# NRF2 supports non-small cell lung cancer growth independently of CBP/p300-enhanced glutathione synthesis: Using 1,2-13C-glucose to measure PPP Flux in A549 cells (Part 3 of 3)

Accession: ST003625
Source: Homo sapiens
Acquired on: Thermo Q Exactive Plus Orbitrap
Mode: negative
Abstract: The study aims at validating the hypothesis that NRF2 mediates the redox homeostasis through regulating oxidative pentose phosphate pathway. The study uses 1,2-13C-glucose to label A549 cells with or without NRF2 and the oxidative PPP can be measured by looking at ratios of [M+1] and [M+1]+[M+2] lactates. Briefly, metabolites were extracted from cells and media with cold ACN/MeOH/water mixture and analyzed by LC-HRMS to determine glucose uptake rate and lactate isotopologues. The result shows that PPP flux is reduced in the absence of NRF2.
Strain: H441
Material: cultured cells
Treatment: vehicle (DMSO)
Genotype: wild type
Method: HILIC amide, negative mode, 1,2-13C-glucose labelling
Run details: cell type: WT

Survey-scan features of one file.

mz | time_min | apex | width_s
646.031 | 4.56 | 1.0e6 | 3
130.041 | 4.56 | 8.2e5 | 2
625.068 | 4.56 | 8.0e5 | 3
787.068 | 4.56 | 5.5e5 | 3
216.040 | 4.56 | 5.3e5 | 2
119.034 | 4.56 | 5.2e5 | 8
318.018 | 4.57 | 3.4e6 | 2
541.060 | 4.57 | 2.5e6 | 4
623.061 | 4.57 | 2.4e6 | 2
441.048 | 4.57 | 2.2e6 | 2
482.025 | 4.57 | 2.2e6 | 3
523.051 | 4.57 | 2.1e6 | 2
519.076 | 4.57 | 2.0e6 | 2
605.054 | 4.57 | 1.7e6 | 2
497.094 | 4.57 | 1.7e6 | 2
150.058 | 4.57 | 1.3e6 | 2
705.065 | 4.57 | 1.0e6 | 2
492.065 | 4.57 | 1.0e6 | 2
103.058 | 4.57 | 9.8e5 | 2
129.038 | 4.57 | 9.8e5 | 1
361.052 | 4.57 | 9.8e5 | 2
525.058 | 4.57 | 8.8e5 | 1
317.088 | 4.57 | 8.6e5 | 1
443.055 | 4.57 | 7.1e5 | 1
607.061 | 4.57 | 7.1e5 | 1
339.070 | 4.57 | 6.4e5 | 1
254.044 | 4.57 | 5.0e5 | 2
102.055 | 4.57 | 4.9e6 | 2
236.015 | 4.57 | 4.0e6 | 2
660.047 | 4.57 | 3.8e6 | 3
400.021 | 4.57 | 3.1e6 | 2
359.045 | 4.57 | 2.6e6 | 2
337.063 | 4.57 | 1.7e6 | 2
315.081 | 4.57 | 1.6e6 | 2
564.028 | 4.57 | 1.6e6 | 2
402.027 | 4.57 | 6.0e5 | 2
744.056 | 4.57 | 4.5e5 | 2
64.228 | 4.57 | 4.1e5 | 2
742.050 | 4.57 | 1.9e6 | 3
687.057 | 4.57 | 1.1e6 | 2
320.997 | 4.57 | 4.6e5 | 2
769.061 | 4.57 | 4.1e5 | 1
141.965 | 4.57 | 3.1e5 | 6
172.040 | 4.58 | 5.2e5 | 1
99.005 | 4.58 | 8.6e5 | 18
386.781 | 4.59 | 7.5e5 | 7
472.037 | 4.59 | 4.6e5 | 3
468.701 | 4.59 | 4.3e5 | 7
109.985 | 4.59 | 3.1e5 | 5
304.851 | 4.59 | 9.4e5 | 7
98.023 | 4.59 | 3.2e5 | 3
70.338 | 4.60 | 1.3e6 | 2
141.026 | 4.60 | 1.1e6 | 5
359.120 | 4.60 | 9.0e5 | 3
455.031 | 4.60 | 4.6e5 | 3
635.041 | 4.60 | 1.5e6 | 5
305.009 | 4.60 | 1.1e6 | 3
113.023 | 4.60 | 6.3e5 | 3
222.912 | 4.60 | 5.7e5 | 8
61.338 | 4.60 | 4.5e5 | 2
125.023 | 4.61 | 2.4e6 | 2
321.080 | 4.61 | 6.8e5 | 2
879.045 | 4.61 | 6.3e5 | 3
99.007 | 4.61 | 1.8e6 | 2
159.029 | 4.61 | 6.4e5 | 2
95.980 | 4.61 | 5.5e5 | 12
222.062 | 4.62 | 4.3e6 | 3
87.007 | 4.62 | 3.5e6 | 3
553.037 | 4.62 | 2.6e6 | 4
783.026 | 4.62 | 1.0e6 | 4
141.030 | 4.62 | 1.0e6 | 4
117.018 | 4.62 | 8.2e5 | 3
215.032 | 4.62 | 5.9e5 | 2
469.361 | 4.62 | 5.0e5 | 4
70.338 | 4.62 | 1.6e6 | 2
168.989 | 4.62 | 7.7e5 | 6
469.064 | 4.62 | 6.9e5 | 4
401.130 | 4.62 | 6.8e5 | 2
129.018 | 4.62 | 6.3e5 | 3
646.031 | 4.62 | 5.9e5 | 2
567.006 | 4.62 | 5.1e5 | 1
95.980 | 4.62 | 5.1e5 | 4
61.338 | 4.62 | 4.9e5 | 2
142.244 | 4.62 | 4.1e5 | 1
797.042 | 4.63 | 4.3e6 | 3
318.018 | 4.63 | 2.0e6 | 2
400.022 | 4.63 | 1.5e6 | 2
79.450 | 4.63 | 6.8e5 | 3
283.264 | 4.63 | 6.4e5 | 5
362.982 | 4.63 | 4.3e5 | 2
79.449 | 4.63 | 4.2e5 | 4
70.450 | 4.63 | 3.7e5 | 2
117.258 | 4.63 | 3.6e5 | 5
236.015 | 4.63 | 3.4e6 | 2
701.023 | 4.63 | 3.2e6 | 4
140.960 | 4.63 | 2.6e6 | 2
305.042 | 4.63 | 1.3e6 | 5
305.198 | 4.63 | 1.0e6 | 4
214.033 | 4.63 | 9.8e5 | 3
564.028 | 4.63 | 9.7e5 | 2
387.276 | 4.63 | 7.8e5 | 4
223.129 | 4.63 | 6.8e5 | 5
101.023 | 4.63 | 6.5e5 | 6
154.011 | 4.63 | 4.6e5 | 1
132.029 | 4.64 | 4.2e6 | 5
687.007 | 4.64 | 5.6e5 | 4
73.028 | 4.64 | 5.0e5 | 5
124.000 | 4.64 | 3.9e6 | 5
514.951 | 4.65 | 2.2e6 | 2
141.071 | 4.65 | 4.3e6 | 2
141.011 | 4.65 | 4.3e6 | 2
632.953 | 4.65 | 3.5e6 | 1
714.956 | 4.65 | 2.8e6 | 1
670.909 | 4.65 | 2.3e6 | 2
550.949 | 4.65 | 2.0e6 | 1
610.930 | 4.65 | 1.8e6 | 1
692.974 | 4.65 | 1.5e6 | 1
580.959 | 4.65 | 1.0e6 | 1
468.945 | 4.65 | 8.4e5 | 2
596.955 | 4.65 | 7.9e5 | 2
662.921 | 4.65 | 5.7e5 | 1
588.905 | 4.65 | 4.7e6 | 2
432.948 | 4.65 | 3.8e6 | 2
492.886 | 4.65 | 1.6e6 | 2
558.894 | 4.65 | 1.5e6 | 2
528.926 | 4.65 | 1.5e6 | 1
569.927 | 4.65 | 1.3e6 | 1
577.872 | 4.65 | 1.1e6 | 1
487.924 | 4.65 | 9.6e5 | 1
640.898 | 4.65 | 8.0e5 | 1
752.911 | 4.65 | 7.5e5 | 1
328.963 | 4.65 | 4.5e5 | 2
228.949 | 4.65 | 4.3e5 | 3
144.023 | 4.65 | 3.2e5 | 2
566.839 | 4.66 | 4.2e6 | 2
484.920 | 4.66 | 3.2e6 | 2
410.883 | 4.66 | 2.4e6 | 2
648.843 | 4.66 | 2.2e6 | 2
495.869 | 4.66 | 2.0e6 | 2
536.870 | 4.66 | 1.5e6 | 1
730.846 | 4.66 | 1.2e6 | 2
607.841 | 4.66 | 1.2e6 | 1
626.861 | 4.66 | 1.2e6 | 1
547.861 | 4.66 | 1.1e6 | 1
686.798 | 4.66 | 1.1e6 | 2
629.865 | 4.66 | 9.6e5 | 1
552.824 | 4.66 | 9.0e5 | 2
119.016 | 4.66 | 8.7e5 | 1
470.904 | 4.66 | 5.7e5 | 1
254.926 | 4.66 | 5.5e5 | 3
321.917 | 4.66 | 4.0e5 | 2
633.890 | 4.66 | 3.6e5 | 1
342.979 | 4.66 | 3.1e6 | 2
544.774 | 4.66 | 2.8e6 | 2
328.880 | 4.66 | 2.6e6 | 2
525.838 | 4.66 | 2.4e6 | 1
555.807 | 4.66 | 2.2e6 | 1
454.868 | 4.66 | 2.0e6 | 1
596.808 | 4.66 | 1.9e6 | 1
402.833 | 4.66 | 1.7e6 | 1
544.858 | 4.66 | 1.4e6 | 2
708.781 | 4.66 | 1.2e6 | 2
388.901 | 4.66 | 1.2e6 | 2
154.061 | 4.66 | 1.1e6 | 3
186.938 | 4.66 | 1.0e6 | 2
637.809 | 4.66 | 1.0e6 | 1
514.847 | 4.66 | 9.9e5 | 2
465.900 | 4.66 | 7.8e5 | 1
116.927 | 4.66 | 7.3e5 | 1
664.816 | 4.66 | 7.1e5 | 1
300.936 | 4.66 | 4.8e5 | 3
161.956 | 4.66 | 4.5e5 | 3
462.813 | 4.67 | 4.6e6 | 2
432.844 | 4.67 | 4.3e6 | 2
511.801 | 4.67 | 3.9e6 | 2
503.814 | 4.67 | 3.3e6 | 2
242.965 | 4.67 | 2.8e6 | 3
473.845 | 4.67 | 2.5e6 | 2
664.733 | 4.67 | 2.3e6 | 2
533.783 | 4.67 | 2.1e6 | 2
593.763 | 4.67 | 1.7e6 | 2
626.777 | 4.67 | 1.5e6 | 2
574.785 | 4.67 | 1.3e6 | 2
362.841 | 4.67 | 1.3e6 | 2
448.839 | 4.67 | 1.3e6 | 2
522.875 | 4.67 | 1.2e6 | 2
544.816 | 4.67 | 1.0e6 | 2
366.919 | 4.67 | 1.0e6 | 2
470.821 | 4.67 | 9.2e5 | 2
466.838 | 4.67 | 9.1e5 | 1
746.736 | 4.67 | 9.1e5 | 1
473.803 | 4.67 | 8.8e5 | 1
413.866 | 4.67 | 8.3e5 | 2
496.807 | 4.67 | 8.0e5 | 1
384.822 | 4.67 | 8.0e5 | 2
768.718 | 4.67 | 7.0e5 | 1
477.828 | 4.67 | 6.2e5 | 2
482.799 | 4.67 | 5.0e5 | 2
559.832 | 4.67 | 4.5e5 | 2
68.975 | 4.67 | 3.6e5 | 1
344.830 | 4.67 | 3.6e5 | 2
451.822 | 4.67 | 4.8e6 | 2
246.960 | 4.67 | 4.7e6 | 3
220.899 | 4.67 | 4.2e6 | 3
642.751 | 4.67 | 3.9e6 | 2
302.903 | 4.67 | 3.9e6 | 2
440.831 | 4.67 | 3.7e6 | 2
391.842 | 4.67 | 3.2e6 | 1
284.916 | 4.67 | 3.1e6 | 3
560.790 | 4.67 | 3.0e6 | 1
443.835 | 4.67 | 2.2e6 | 2
571.781 | 4.67 | 2.0e6 | 2
514.805 | 4.67 | 1.8e6 | 2
421.853 | 4.67 | 1.8e6 | 2
426.857 | 4.67 | 1.7e6 | 2
582.773 | 4.67 | 1.7e6 | 1
631.760 | 4.67 | 1.6e6 | 2
585.776 | 4.67 | 1.4e6 | 2
762.711 | 4.67 | 1.1e6 | 2
653.742 | 4.67 | 9.0e5 | 2
686.715 | 4.67 | 8.2e5 | 1
656.746 | 4.67 | 7.7e5 | 1
431.825 | 4.67 | 6.6e5 | 1
425.836 | 4.67 | 6.2e5 | 1
680.748 | 4.67 | 5.9e5 | 2
322.918 | 4.67 | 4.4e5 | 2
369.860 | 4.67 | 3.6e5 | 1
480.832 | 4.67 | 3.5e5 | 2
280.921 | 4.68 | 4.0e6 | 3
489.819 | 4.68 | 3.4e6 | 2
549.799 | 4.68 | 2.9e6 | 2
340.859 | 4.68 | 2.8e6 | 2
538.808 | 4.68 | 2.7e6 | 2
467.837 | 4.68 | 2.5e6 | 2
306.898 | 4.68 | 2.1e6 | 3
348.987 | 4.68 | 2.1e6 | 2
587.797 | 4.68 | 2.0e6 | 1
429.840 | 4.68 | 1.8e6 | 2
160.961 | 4.68 | 1.6e6 | 3
718.747 | 4.68 | 1.5e6 | 2
609.778 | 4.68 | 1.4e6 | 2
506.818 | 4.68 | 1.4e6 | 1
740.729 | 4.68 | 1.3e6 | 2
604.796 | 4.68 | 1.3e6 | 2
289.049 | 4.68 | 1.3e6 | 2
492.823 | 4.68 | 1.2e6 | 2
563.794 | 4.68 | 1.2e6 | 2
460.817 | 4.68 | 1.1e6 | 2
288.887 | 4.68 | 1.1e6 | 3
454.826 | 4.68 | 1.1e6 | 1
266.905 | 4.68 | 1.0e6 | 3
658.767 | 4.68 | 1.0e6 | 1
322.848 | 4.68 | 9.7e5 | 2
490.928 | 4.68 | 9.5e5 | 1
468.862 | 4.68 | 8.1e5 | 2
404.875 | 4.68 | 7.7e5 | 2
707.755 | 4.68 | 7.4e5 | 1
371.052 | 4.68 | 7.0e5 | 1
724.754 | 4.68 | 6.7e5 | 2
495.827 | 4.68 | 6.5e5 | 1
430.990 | 4.68 | 6.1e5 | 1
386.943 | 4.68 | 5.2e5 | 3
661.771 | 4.68 | 5.0e5 | 1
435.848 | 4.68 | 4.6e5 | 1
230.986 | 4.68 | 4.0e5 | 1
536.829 | 4.68 | 3.9e5 | 2
360.874 | 4.68 | 3.9e5 | 2
266.984 | 4.68 | 3.6e6 | 2
446.881 | 4.68 | 1.6e6 | 2
636.785 | 4.68 | 1.4e6 | 2
647.776 | 4.68 | 1.4e6 | 1
207.046 | 4.68 | 1.3e6 | 2
408.925 | 4.68 | 1.2e6 | 2
669.758 | 4.68 | 1.0e6 | 2
418.849 | 4.68 | 1.0e6 | 2
530.821 | 4.68 | 9.6e5 | 1
568.818 | 4.68 | 9.1e5 | 2
552.803 | 4.68 | 8.3e5 | 1
458.851 | 4.68 | 7.8e5 | 2
541.812 | 4.68 | 7.4e5 | 1
481.832 | 4.68 | 7.4e5 | 2
590.800 | 4.68 | 7.2e5 | 1
639.789 | 4.68 | 5.9e5 | 1
525.796 | 4.68 | 4.8e5 | 1
601.791 | 4.68 | 4.4e5 | 1
64.090 | 4.68 | 4.2e5 | 1
170.964 | 4.68 | 3.8e5 | 1
588.821 | 4.68 | 3.6e5 | 1
550.866 | 4.68 | 3.4e5 | 1
527.817 | 4.68 | 3.6e6 | 2
516.826 | 4.68 | 2.6e6 | 2
184.980 | 4.68 | 2.5e6 | 2
696.765 | 4.68 | 2.4e6 | 2
582.813 | 4.68 | 2.0e6 | 2
304.940 | 4.68 | 1.9e6 | 2
326.922 | 4.68 | 1.9e6 | 2
565.814 | 4.68 | 1.9e6 | 2
364.877 | 4.68 | 1.4e6 | 2
614.803 | 4.68 | 1.1e6 | 2
519.830 | 4.68 | 1.1e6 | 1
324.885 | 4.68 | 9.7e5 | 3
508.839 | 4.68 | 9.2e5 | 1
470.841 | 4.68 | 8.7e5 | 2
124.041 | 4.68 | 8.4e5 | 2
579.809 | 4.68 | 6.5e5 | 2
505.834 | 4.68 | 6.4e5 | 1
148.982 | 4.68 | 6.3e5 | 2
438.836 | 4.68 | 6.0e5 | 2
606.816 | 4.68 | 5.3e5 | 1
252.968 | 4.68 | 4.5e5 | 2
154.927 | 4.68 | 3.9e5 | 3
418.891 | 4.69 | 4.4e6 | 3
318.877 | 4.69 | 4.3e6 | 3
222.936 | 4.69 | 3.3e6 | 2
674.783 | 4.69 | 2.3e6 | 2
245.002 | 4.69 | 2.0e6 | 2
560.831 | 4.69 | 2.0e6 | 2
244.918 | 4.69 | 1.7e6 | 2
625.794 | 4.69 | 1.3e6 | 2
111.026 | 4.69 | 9.8e5 | 3
204.926 | 4.69 | 9.7e5 | 2
546.836 | 4.69 | 8.6e5 | 1
80.962 | 4.69 | 8.3e5 | 5
557.827 | 4.69 | 8.2e5 | 1
338.892 | 4.69 | 6.8e5 | 3
459.850 | 4.69 | 6.7e5 | 1
702.773 | 4.69 | 5.9e5 | 2
199.953 | 4.69 | 5.3e5 | 2
712.780 | 4.69 | 5.0e5 | 1
300.866 | 4.69 | 4.1e5 | 2
290.925 | 4.69 | 3.1e5 | 1
652.801 | 4.69 | 2.6e6 | 2
603.812 | 4.69 | 1.3e6 | 2
91.030 | 4.69 | 1.1e6 | 3
543.833 | 4.69 | 8.8e5 | 1
592.821 | 4.69 | 8.8e5 | 1
161.997 | 4.69 | 6.9e5 | 2
772.759 | 4.69 | 6.5e5 | 1
144.987 | 4.69 | 6.4e5 | 2
595.825 | 4.69 | 5.8e5 | 1
436.868 | 4.69 | 5.4e5 | 2
658.808 | 4.69 | 4.6e5 | 1
319.913 | 4.69 | 4.2e5 | 2
61.648 | 4.69 | 3.4e5 | 1
532.841 | 4.70 | 4.9e6 | 2
182.943 | 4.70 | 4.4e6 | 2
538.849 | 4.70 | 1.3e6 | 2
218.932 | 4.70 | 1.2e6 | 3
175.035 | 4.70 | 9.6e5 | 2
636.827 | 4.70 | 5.4e5 | 1
641.809 | 4.70 | 4.9e5 | 2
439.872 | 4.70 | 3.8e5 | 2
296.895 | 4.70 | 2.6e6 | 2
630.818 | 4.70 | 1.1e6 | 2
316.910 | 4.70 | 9.9e5 | 2
516.867 | 4.70 | 9.3e5 | 2
317.058 | 4.70 | 9.3e5 | 2
200.921 | 4.70 | 7.0e5 | 3
396.909 | 4.70 | 6.6e5 | 2
261.029 | 4.70 | 6.5e5 | 2
297.931 | 4.70 | 5.7e5 | 2
337.906 | 4.70 | 5.5e5 | 2
181.942 | 4.70 | 4.8e5 | 2
294.928 | 4.70 | 4.4e5 | 3
314.048 | 4.71 | 2.4e6 | 2
436.828 | 4.71 | 1.6e6 | 2
316.054 | 4.71 | 1.0e6 | 2
412.025 | 4.71 | 6.0e5 | 2
510.859 | 4.71 | 4.8e5 | 2
258.038 | 4.71 | 1.3e6 | 2
313.044 | 4.71 | 5.8e5 | 2
330.879 | 4.71 | 5.4e5 | 2
195.991 | 4.71 | 5.2e5 | 2
534.805 | 4.71 | 4.7e5 | 1
201.016 | 4.71 | 4.3e5 | 1
414.846 | 4.72 | 4.9e6 | 2
266.968 | 4.72 | 2.0e6 | 3
512.823 | 4.72 | 1.2e6 | 2
316.869 | 4.72 | 7.0e5 | 2
334.880 | 4.72 | 3.5e6 | 2
114.055 | 4.72 | 3.1e6 | 6
278.950 | 4.72 | 2.8e6 | 2
268.974 | 4.72 | 1.3e6 | 4
135.019 | 4.72 | 1.3e6 | 1
232.902 | 4.72 | 4.4e5 | 4
166.986 | 4.72 | 4.3e5 | 1
152.986 | 4.72 | 3.7e5 | 3
563.124 | 4.73 | 2.3e6 | 2
306.077 | 4.73 | 1.5e6 | 8
140.986 | 4.73 | 1.0e6 | 3
321.088 | 4.73 | 7.4e5 | 3
322.965 | 4.73 | 5.8e5 | 2
150.979 | 4.73 | 4.2e5 | 3
356.862 | 4.73 | 3.7e5 | 3
138.979 | 4.73 | 1.8e6 | 3
238.964 | 4.73 | 5.0e5 | 3
271.954 | 4.73 | 4.2e5 | 1
61.017 | 4.74 | 4.3e6 | 23
134.016 | 4.74 | 3.6e6 | 1
209.009 | 4.74 | 2.6e6 | 2
